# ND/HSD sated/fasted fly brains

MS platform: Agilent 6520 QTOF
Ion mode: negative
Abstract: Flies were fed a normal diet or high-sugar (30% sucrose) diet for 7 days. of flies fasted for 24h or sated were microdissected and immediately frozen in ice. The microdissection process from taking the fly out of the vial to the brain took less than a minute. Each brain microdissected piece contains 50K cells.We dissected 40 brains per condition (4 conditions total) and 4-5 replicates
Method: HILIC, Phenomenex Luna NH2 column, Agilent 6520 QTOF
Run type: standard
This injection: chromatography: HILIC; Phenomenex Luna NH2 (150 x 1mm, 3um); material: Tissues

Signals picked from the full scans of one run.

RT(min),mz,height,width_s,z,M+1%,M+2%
12.35,340.991,8.0e2,13,-,-,-
12.37,440.871,9.7e2,11,-,-,-
12.37,99.006,9.7e2,50,-,-,-
12.37,506.833,8.8e2,29,-,-,-
12.37,368.894,8.5e2,22,-,-,-
12.37,178.976,6.8e2,11,-,-,-
12.40,522.801,8.3e2,25,-,-,-
12.42,280.896,7.2e2,10,-,-,-
12.44,157.121,1.3e3,12,-,-,-
12.44,358.943,1.3e3,28,-,-,-
12.44,257.046,1.2e3,43,-,-,-
12.44,258.923,6.9e2,10,-,-,-
12.45,280.904,6.7e2,10,-,-,-
12.45,118.968,6.2e2,14,-,-,-
12.47,344.866,9.1e2,45,-,-,-
12.47,440.941,7.7e2,20,-,-,-
12.49,310.930,1.5e3,18,-,-,-
12.49,263.013,1.3e3,13,-,-,-
12.49,392.865,6.6e2,17,-,-,-
12.49,235.180,6.3e2,26,-,-,-
12.49,458.828,6.2e2,9,-,-,-
12.50,459.067,1.3e3,16,-,-,-
12.50,354.858,9.2e2,30,-,-,-
12.52,246.897,1.2e3,11,-,-,-
12.52,326.906,8.4e2,25,-,-,-
12.54,286.906,1.6e3,21,-,-,-
12.54,238.956,1.1e3,45,-,-,-
12.54,304.935,8.6e2,20,-,-,-
12.54,340.992,7.1e2,24,-,-,-
12.54,366.847,6.4e2,28,-,-,-
12.55,384.951,6.6e2,23,-,-,-
12.57,350.868,1.5e3,76,-,-,-
12.57,124.963,8.8e2,14,-,-,-
12.57,278.925,7.3e2,7,-,-,-
12.57,128.036,6.7e2,9,-,-,-
12.57,234.922,6.3e2,7,-,-,-
12.59,262.947,1.2e3,12,-,-,-
12.59,220.943,7.8e2,34,-,-,-
12.59,198.910,6.4e2,13,-,-,-
12.60,344.955,7.7e2,15,-,-,-
12.60,322.886,7.5e2,18,-,-,-
12.62,450.832,8.3e2,13,-,-,-
12.64,336.901,9.8e2,9,-,-,-
12.64,193.047,8.8e2,13,-,-,-
12.64,183.003,8.7e2,41,-,-,-
12.64,358.885,8.4e2,19,-,-,-
12.65,344.867,9.2e2,34,-,-,-
12.65,258.927,8.0e2,5,-,-,-
12.67,223.024,1.8e3,10,-,-,-
12.67,233.926,7.6e2,10,-,-,-
12.69,336.963,1.1e3,9,-,-,-
12.69,304.930,7.0e2,7,-,-,-
12.70,352.941,1.3e3,19,-,-,-
12.72,178.979,1.1e3,14,-,-,-
12.74,94.981,1.7e3,91,-,-,-
12.74,254.907,1.1e3,8,-,-,-
12.74,278.929,7.0e2,6,-,-,-
12.74,354.863,6.6e2,12,-,-,-
12.75,258.924,8.8e2,23,-,-,-
12.77,344.862,8.8e2,16,-,-,-
12.79,283.265,1.0e3,20,-,-,-
12.80,244.906,1.4e3,42,-,-,-
12.80,255.961,6.9e2,17,-,-,-
12.82,336.906,1.2e3,16,-,-,-
12.82,257.046,1.1e3,13,-,-,-
12.82,164.966,1.0e3,33,-,-,-
12.82,416.840,1.0e3,39,-,-,-
12.82,336.956,9.0e2,20,-,-,-
12.82,314.921,8.9e2,7,-,-,-
12.82,200.960,7.4e2,30,-,-,-
12.84,310.880,1.8e3,27,-,-,-
12.84,134.972,1.7e3,90,-,-,-
12.84,368.977,7.2e2,14,-,-,-
12.84,344.957,7.1e2,15,-,-,-
12.87,158.949,1.0e3,48,-,-,-
12.87,193.050,9.8e2,13,-,-,-
12.87,178.977,8.1e2,6,-,-,-
12.87,218.971,7.4e2,10,-,-,-
12.87,220.891,6.4e2,22,-,-,-
12.89,217.003,9.1e2,64,-,-,-
12.89,233.044,8.9e2,55,-,-,-
12.89,298.922,6.3e2,18,-,-,-
12.90,198.908,7.8e2,17,-,-,-
12.92,234.927,7.8e2,15,-,-,-
12.92,120.037,6.6e2,20,-,-,-
12.94,233.921,6.7e2,9,-,-,-
12.95,246.898,1.4e3,10,-,-,-
12.95,354.857,7.9e2,25,-,-,-
12.97,178.983,1.0e3,16,-,-,-
12.97,316.876,7.2e2,12,-,-,-
12.99,328.891,8.8e2,28,-,-,-
12.99,336.964,8.1e2,7,-,-,-
13.00,216.922,9.3e2,100,-,-,-
13.02,358.944,6.6e2,11,-,-,-
13.05,310.883,1.7e3,6,-,-,-
13.05,334.895,1.3e3,18,-,-,-
13.05,196.932,6.7e2,9,-,-,-
13.07,208.071,8.1e2,103,-,-,-
13.09,223.035,1.1e3,8,-,-,-
13.09,968.007,1.0e3,7,-,-,-
13.09,162.959,6.4e2,14,-,-,-
13.10,286.904,1.4e3,24,-,-,-
13.10,254.904,1.2e3,23,-,-,-
13.10,244.906,1.1e3,35,-,-,-
13.10,283.261,8.4e2,10,-,-,-
13.10,171.139,8.0e2,30,-,-,-
13.10,257.045,7.7e2,32,-,-,-
13.12,246.898,1.1e3,31,-,-,-
13.12,210.916,1.0e3,14,-,-,-
13.12,807.989,6.9e2,20,-,-,-
13.12,255.959,6.9e2,15,-,-,-
13.14,98.952,1.8e3,88,-,-,-
13.14,285.099,9.8e2,17,-,-,-
13.14,691.975,9.6e2,88,-,-,-
13.17,101.024,1.1e3,19,-,-,-
13.17,238.901,1.1e3,42,-,-,-
13.17,233.921,7.1e2,10,-,-,-
13.17,121.030,6.7e2,50,-,-,-
13.17,220.886,6.2e2,7,-,-,-
13.20,223.040,1.2e3,14,-,-,-
13.20,270.928,9.6e2,15,-,-,-
13.20,140.939,8.5e2,51,-,-,-
13.24,214.931,9.7e2,9,-,-,-
13.24,233.045,8.9e2,25,-,-,-
13.25,286.910,1.7e3,6,-,-,-
13.25,283.263,9.4e2,22,-,-,-
13.25,176.047,8.1e2,5,-,-,-
13.27,238.898,1.1e3,8,-,-,-
13.29,156.986,1.2e3,18,-,-,-
13.29,204.966,9.7e2,11,-,-,-
13.30,292.895,1.2e3,50,-,-,-
13.30,132.938,8.2e2,8,-,-,-
13.32,235.183,6.7e2,12,-,-,-
13.34,216.920,8.6e2,19,-,-,-
13.35,238.902,9.1e2,16,-,-,-
13.37,230.919,8.3e2,12,-,-,-
13.49,140.938,7.6e2,25,-,-,-
13.49,253.018,6.3e2,20,-,-,-
13.50,214.928,1.1e3,12,-,-,-
13.50,314.922,9.2e2,30,-,-,-
13.52,158.950,7.5e2,18,-,-,-
13.52,352.860,6.8e2,12,-,-,-
13.54,198.962,1.3e3,38,-,-,-
13.57,258.982,7.2e2,22,-,-,-
13.60,216.921,1.3e3,6,-,-,-
13.62,223.044,1.7e3,32,-,-,-
13.62,230.918,1.1e3,19,-,-,-
13.62,294.898,9.5e2,30,-,-,-
13.64,310.892,1.3e3,9,-,-,-
13.64,233.046,1.0e3,16,-,-,-
13.67,336.902,1.1e3,35,-,-,-
13.67,156.985,1.1e3,21,-,-,-
13.67,192.903,9.4e2,20,-,-,-
13.69,223.046,1.2e3,14,-,-,-
13.69,214.926,9.4e2,8,-,-,-
13.69,293.891,6.3e2,11,-,-,-
13.69,186.973,6.2e2,46,-,-,-
13.74,285.099,7.2e2,27,-,-,-
13.75,165.038,1.4e3,16,-,-,-
13.75,217.002,1.2e3,60,-,-,-
13.79,1034.989,7.2e2,53,-,-,-
13.80,193.047,9.2e2,8,-,-,-
13.80,370.867,6.8e2,25,-,-,-
13.82,193.050,1.0e3,45,-,-,-
13.84,247.043,9.9e2,11,-,-,-
13.85,176.045,1.2e3,114,-,-,-
13.85,283.264,9.5e2,18,-,-,-
13.85,314.921,8.7e2,9,-,-,-
13.85,233.045,8.0e2,21,-,-,-
13.97,220.888,8.0e2,9,-,-,-
14.00,312.895,6.1e2,12,-,-,-
14.04,171.138,1.0e3,80,-,-,-
14.04,371.119,6.4e2,18,-,-,-
14.05,254.905,9.0e2,12,-,-,-
14.05,297.083,8.1e2,22,-,-,-
14.07,325.017,7.3e2,6,-,-,-
14.07,285.098,7.3e2,20,-,-,-
14.09,220.886,1.2e3,75,-,-,-
14.09,294.892,8.0e2,8,-,-,-
14.12,283.264,1.1e3,37,-,-,-
14.12,253.020,6.6e2,22,-,-,-
14.15,310.897,1.8e3,30,-,-,-
14.15,352.860,9.2e2,29,-,-,-
14.19,143.107,1.2e3,81,-,-,-
14.19,152.936,6.9e2,25,-,-,-
14.20,234.923,1.4e3,51,-,-,-
14.20,396.863,6.9e2,21,-,-,-
14.25,220.888,1.1e3,13,-,-,-
14.25,156.988,1.1e3,45,-,-,-
14.27,140.937,8.0e2,7,-,-,-
14.29,150.941,7.0e2,13,-,-,-
14.29,212.911,6.3e2,34,-,-,-
14.30,270.881,1.4e3,23,-,-,-
14.32,270.928,9.0e2,11,-,-,-
14.34,233.043,6.6e2,7,-,-,-
14.34,208.068,6.3e2,17,-,-,-
14.37,294.891,7.6e2,25,-,-,-
14.37,335.901,6.3e2,28,-,-,-
14.39,156.950,1.4e3,9,-,-,-
14.40,254.900,1.1e3,14,-,-,-
14.44,177.039,7.0e2,24,-,-,-
14.45,257.923,6.6e2,22,-,-,-
14.49,285.098,7.6e2,9,-,-,-
14.54,247.046,1.1e3,10,-,-,-
14.57,270.929,9.9e2,7,-,-,-
14.60,247.041,1.3e3,26,-,-,-
14.60,137.937,6.5e2,34,-,-,-
14.62,337.896,6.5e2,9,-,-,-
14.64,217.003,1.2e3,83,-,-,-
14.65,248.870,6.2e2,34,-,-,-
14.67,352.863,1.0e3,12,-,-,-
14.67,192.954,9.6e2,47,-,-,-
14.69,233.043,9.7e2,38,-,-,-
14.69,249.029,6.8e2,9,-,-,-
14.72,188.901,7.3e2,34,-,-,-
14.72,198.960,7.2e2,6,-,-,-
14.72,193.054,7.1e2,8,-,-,-
14.75,255.235,1.4e3,17,-,-,-
14.75,253.021,6.9e2,33,-,-,-
14.77,138.940,1.4e3,82,-,-,-
14.77,283.266,8.5e2,18,-,-,-
14.77,173.076,6.7e2,69,-,-,-
14.79,254.899,7.1e2,24,-,-,-
14.79,150.942,6.7e2,19,-,-,-
14.89,254.959,1.2e3,39,-,-,-
14.89,335.899,6.3e2,14,-,-,-
14.90,249.024,8.5e2,21,-,-,-
14.90,188.934,6.3e2,10,-,-,-
14.92,285.099,1.0e3,15,-,-,-
14.92,249.031,9.9e2,11,-,-,-
14.92,312.899,6.6e2,7,-,-,-
14.94,956.975,1.2e3,94,-,-,-
14.97,364.891,1.6e3,12,-,-,-
14.97,270.928,1.2e3,23,-,-,-
14.97,330.895,7.3e2,6,-,-,-
14.97,186.972,7.2e2,54,-,-,-
14.99,212.911,1.1e3,43,-,-,-
14.99,195.047,8.7e2,35,-,-,-
15.00,338.895,6.4e2,36,-,-,-
15.02,312.905,6.7e2,11,-,-,-
15.04,156.987,1.1e3,32,-,-,-
15.04,330.902,6.8e2,13,-,-,-
15.07,137.936,6.9e2,15,-,-,-
15.09,223.045,6.9e2,19,-,-,-
15.09,115.076,6.8e2,44,-,-,-
15.10,293.890,1.1e3,38,-,-,-
15.10,807.989,6.2e2,64,-,-,-
15.12,208.071,8.4e2,55,-,-,-
15.14,204.914,7.4e2,32,-,-,-
15.14,312.899,7.0e2,24,-,-,-
15.14,198.958,6.2e2,28,-,-,-
15.15,214.916,1.6e3,67,-,-,-
15.15,294.888,1.1e3,54,-,-,-
15.15,354.853,7.3e2,67,-,-,-
15.15,152.935,7.1e2,43,-,-,-
15.15,173.075,6.9e2,12,-,-,-
15.17,176.043,1.2e3,20,-,-,-
15.17,325.018,9.8e2,65,-,-,-
15.17,257.925,6.8e2,37,-,-,-
15.19,283.262,9.3e2,41,-,-,-
15.19,186.974,6.1e2,38,-,-,-
15.20,270.931,1.0e3,23,-,-,-
15.20,204.911,8.2e2,28,-,-,-
15.20,285.096,7.4e2,19,-,-,-
15.22,370.865,1.2e3,18,1,38,-
15.22,308.839,6.6e2,13,-,-,-
15.22,174.058,6.6e2,67,-,-,-
15.24,311.900,7.1e2,32,-,-,-
15.25,140.938,7.7e2,13,-,-,-
15.25,290.902,6.2e2,16,-,-,-
15.27,253.020,7.5e2,14,-,-,-
15.27,193.054,6.6e2,12,-,-,-
15.27,254.899,6.4e2,8,-,-,-
15.29,150.944,6.2e2,12,-,-,-
15.32,173.075,6.2e2,4,-,-,-
15.34,248.871,7.6e2,7,-,-,-
15.35,330.898,6.5e2,7,-,-,-
15.37,156.986,8.6e2,23,-,-,-
15.37,983.996,8.4e2,21,-,-,-
15.37,208.074,6.6e2,16,-,-,-
15.38,196.903,1.2e3,36,-,-,-
15.40,150.940,1.0e3,27,-,-,-
15.40,174.061,6.5e2,16,-,-,-
15.43,134.933,6.2e2,23,-,-,-
15.43,346.877,6.2e2,18,-,-,-
15.45,270.884,1.6e3,9,-,-,-
15.45,293.892,1.2e3,40,-,-,-
15.45,121.030,1.0e3,27,-,-,-
15.48,335.901,7.9e2,45,-,-,-
15.48,442.870,7.4e2,6,-,-,-
15.48,474.839,6.5e2,19,-,-,-
15.50,254.897,6.2e2,11,-,-,-
15.52,352.859,1.7e3,19,-,-,-
15.52,268.902,6.3e2,12,-,-,-
15.53,114.925,1.5e3,72,-,-,-
15.53,171.137,1.0e3,22,-,-,-
15.53,283.265,8.0e2,31,-,-,-
15.55,325.020,1.1e3,23,-,-,-
15.55,173.077,8.5e2,19,-,-,-
15.55,248.869,8.2e2,27,-,-,-
15.55,254.958,7.8e2,18,-,-,-
15.55,338.896,7.0e2,43,-,-,-
15.57,214.913,1.7e3,16,-,-,-
15.57,255.233,1.5e3,126,-,-,-
15.57,270.927,8.4e2,7,-,-,-
15.57,208.070,6.2e2,14,-,-,-
15.57,137.936,6.1e2,21,-,-,-
15.58,370.868,1.7e3,40,-,-,-
15.62,274.880,1.5e3,39,-,-,-
15.62,188.902,9.0e2,27,-,-,-
15.62,337.899,8.2e2,34,-,-,-
15.63,287.911,1.4e3,41,-,-,-
15.63,257.925,6.6e2,20,-,-,-
15.65,366.886,1.5e3,41,-,-,-
15.65,233.047,7.1e2,6,-,-,-
15.65,272.881,6.5e2,8,-,-,-
15.67,442.865,1.1e3,24,-,-,-
15.68,339.032,6.4e2,32,-,-,-
15.70,365.890,7.1e2,21,-,-,-
15.72,247.043,1.7e3,67,-,-,-
15.72,270.931,8.1e2,9,-,-,-
15.72,311.902,8.0e2,18,-,-,-
15.73,176.980,7.4e2,9,-,-,-
15.83,721.040,7.2e2,16,-,-,-
15.83,739.020,6.3e2,19,-,-,-
15.85,962.605,7.7e2,10,2,75,-
15.85,635.968,6.8e2,18,-,-,-
15.85,463.976,6.8e2,17,-,-,-
15.85,584.017,6.8e2,11,-,-,-
15.87,736.033,1.8e3,17,1,31,-
15.87,346.059,1.5e3,16,-,-,-
15.87,1012.633,1.4e3,10,2,77,-
15.87,644.031,8.6e2,15,-,-,-
15.87,581.010,8.6e2,18,-,-,-
15.87,158.926,6.6e2,12,-,-,-
15.88,576.030,1.8e3,13,1,20,-
15.88,541.258,1.7e3,10,-,-,-
15.88,346.053,1.5e3,7,-,-,-
15.88,844.051,1.4e3,14,1,57,-
15.88,915.046,1.3e3,14,-,-,-
15.88,724.055,1.2e3,10,-,-,-
15.88,566.049,1.2e3,13,-,-,-
15.88,749.082,8.8e2,14,2,79,-
15.88,744.024,8.3e2,11,-,-,-
15.88,541.332,7.9e2,13,-,-,-
15.88,970.588,6.3e2,9,2,60,-
15.90,740.048,1.8e3,22,1,40,-
15.90,544.051,1.2e3,7,-,-,-
15.90,766.074,1.2e3,16,1,36,-
15.90,698.079,1.0e3,11,-,-,-
15.90,933.134,9.4e2,10,-,-,-
15.90,799.987,8.7e2,14,-,-,-
15.90,605.070,8.0e2,13,2,59,-
15.90,546.061,7.4e2,15,-,-,-
15.90,686.085,7.1e2,17,-,-,-
15.90,793.994,7.0e2,17,-,-,-
15.92,328.046,1.7e3,14,-,-,-
15.92,666.099,6.9e2,9,-,-,-
15.92,996.159,6.6e2,11,-,-,-
15.92,992.019,6.3e2,13,-,-,-
15.93,663.607,1.4e3,7,-,-,-
15.93,916.044,8.2e2,14,-,-,-
15.95,723.035,1.6e3,14,-,-,-
15.95,720.059,1.6e3,18,-,-,-
15.95,558.063,1.0e3,13,-,-,-
15.95,599.987,8.4e2,15,-,-,-
15.95,141.018,8.2e2,20,-,-,-
15.95,778.011,8.0e2,19,-,-,-
15.95,195.037,7.5e2,14,-,-,-
15.95,435.082,7.4e2,18,-,-,-
15.97,115.076,9.2e2,13,-,-,-
15.97,584.028,6.3e2,6,-,-,-
15.98,208.067,1.4e3,19,-,-,-
15.98,564.043,1.1e3,18,1,57,-
15.98,397.861,7.3e2,37,-,-,-
16.00,158.923,7.2e2,10,-,-,-
16.00,177.030,6.4e2,10,-,-,-
16.02,274.879,7.4e2,8,-,-,-
16.03,217.002,6.9e2,25,-,-,-
16.07,194.905,8.5e2,13,-,-,-
16.08,270.933,6.3e2,6,-,-,-
16.10,338.897,7.2e2,14,-,-,-
16.15,325.018,8.0e2,32,-,-,-
16.17,220.887,8.1e2,17,-,-,-
16.17,249.029,6.6e2,20,-,-,-
16.18,293.889,1.1e3,10,-,-,-
16.22,338.892,7.2e2,13,-,-,-
16.22,176.927,6.2e2,16,-,-,-
16.23,442.862,8.6e2,10,-,-,-
16.23,270.930,7.2e2,13,-,-,-
16.25,212.916,7.0e2,16,-,-,-
16.27,196.905,1.2e3,16,-,-,-
16.30,176.982,7.9e2,34,-,-,-
16.32,337.896,9.9e2,24,-,-,-
16.37,366.889,1.8e3,10,-,-,-
16.37,270.884,1.1e3,6,-,-,-
16.37,249.029,7.1e2,9,-,-,-
16.38,165.020,7.1e2,23,-,-,-
16.40,412.822,6.4e2,8,-,-,-
16.42,194.902,9.6e2,11,-,-,-
